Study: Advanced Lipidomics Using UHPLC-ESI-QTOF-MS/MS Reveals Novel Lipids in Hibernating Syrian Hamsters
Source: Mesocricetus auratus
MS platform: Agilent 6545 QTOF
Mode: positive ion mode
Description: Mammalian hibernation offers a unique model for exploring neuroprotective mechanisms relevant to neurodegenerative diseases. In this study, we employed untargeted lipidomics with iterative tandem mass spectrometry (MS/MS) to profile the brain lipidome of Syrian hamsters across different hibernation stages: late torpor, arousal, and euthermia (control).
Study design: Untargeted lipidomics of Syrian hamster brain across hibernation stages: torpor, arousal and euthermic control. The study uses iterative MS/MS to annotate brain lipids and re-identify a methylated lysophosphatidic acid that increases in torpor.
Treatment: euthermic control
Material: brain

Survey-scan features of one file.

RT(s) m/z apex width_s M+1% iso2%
571 1199.328 1.4e3 6 - -
571 1183.354 1.1e3 11 80 -
571 706.576 9.5e2 24 - -
571 1620.186 8.8e2 10 96 60
571 824.071 8.1e2 11 - -
572 540.303 6.0e3 32 - -
572 822.561 3.7e3 21 64 -
572 803.562 1.8e3 16 90 -
572 1201.333 8.4e2 12 - -
573 876.541 3.3e3 16 102 -
573 1528.131 3.1e3 10 109 51
573 946.572 1.6e3 20 63 -
573 962.567 1.6e3 19 - -
574 757.622 6.0e3 16 58 28
574 928.526 2.4e3 20 59 -
574 970.514 2.3e3 10 53 -
574 826.605 1.3e3 16 54 -
574 882.595 1.0e3 12 - -
574 886.548 9.1e2 24 - -
574 878.044 8.4e2 15 64 -
575 840.526 4.5e3 20 - -
575 752.559 4.4e3 10 45 -
575 889.566 1.8e3 21 - -
575 883.521 1.0e3 11 - -
575 906.540 7.9e2 14 - -
576 817.576 3.5e3 18 - -
576 918.669 2.8e3 14 62 -
576 834.524 2.5e3 42 - -
576 1189.834 2.0e3 7 - -
576 708.510 1.2e3 12 - -
576 749.532 1.1e3 14 - -
576 1283.806 1.0e3 5 - -
576 701.409 7.5e2 5 - -
577 680.480 4.6e3 12 45 -
577 737.539 4.3e3 12 - -
577 685.435 3.6e3 11 58 -
577 759.523 1.9e3 14 - -
577 1190.334 1.2e3 8 - -
577 1568.152 1.0e3 9 80 -
577 882.519 7.4e2 31 - -
578 765.582 2.9e3 8 - -
578 810.044 2.2e3 9 - -
578 766.573 1.1e3 13 - -
578 785.528 1.1e3 8 - -
578 823.650 1.0e3 30 - -
578 1549.185 9.2e2 11 - -
579 1596.093 5.9e3 7 98 48
579 804.621 2.2e3 12 48 -
579 796.077 1.5e3 15 - -
579 802.571 1.0e3 13 - -
579 1216.308 9.6e2 9 140 -
579 747.573 8.5e2 12 - -
579 920.528 8.4e2 20 - -
579 1623.573 8.3e2 6 - -
580 1546.173 4.9e3 16 97 48
580 543.343 4.4e3 8 33 -
580 1612.582 9.0e2 5 99 -
581 570.545 1.3e3 13 41 -
581 1016.519 8.2e2 19 - -
581 1582.102 8.2e2 11 97 -
581 1628.567 7.6e2 5 85 -
581 625.597 7.3e2 7 - -
582 1606.081 6.7e3 8 115 56
582 1628.062 5.2e3 7 96 47
582 918.521 3.8e3 15 - -
582 1243.284 1.2e3 8 144 -
582 651.534 1.0e3 12 - -
582 1650.549 9.1e2 7 74 -
582 1478.113 8.5e2 11 99 -
582 1617.574 8.1e2 5 102 -
582 1639.556 7.2e2 5 105 -
583 1578.144 6.0e3 9 97 48
583 1650.044 4.4e3 8 98 53
583 1600.124 2.8e3 9 88 -
583 746.613 2.8e3 10 - -
583 800.660 2.1e3 11 60 -
583 429.375 1.4e3 14 - -
583 852.492 1.1e3 13 70 -
583 732.550 9.8e2 16 - -
584 838.539 3.7e3 22 - -
584 804.666 2.8e3 9 50 -
584 798.600 1.5e3 12 52 -
584 934.509 1.4e3 18 52 -
584 1604.086 6.9e2 10 - -
585 747.613 2.7e3 10 - -
585 919.525 2.3e3 16 - -
585 878.507 1.9e3 18 56 -
585 1532.064 1.7e3 9 106 47
585 1024.466 1.4e3 17 - -
585 876.510 1.4e3 13 - -
585 178.125 1.1e3 12 - -
585 806.569 7.3e2 10 - -
585 1526.113 7.0e2 8 76 -
586 824.556 6.4e3 32 47 20
586 732.592 6.3e3 14 53 -
586 1510.082 3.2e3 10 83 47
586 738.541 2.6e3 20 37 -
586 1602.138 1.9e3 13 - -
586 1622.109 1.8e3 9 103 76
586 1572.190 1.6e3 12 88 55
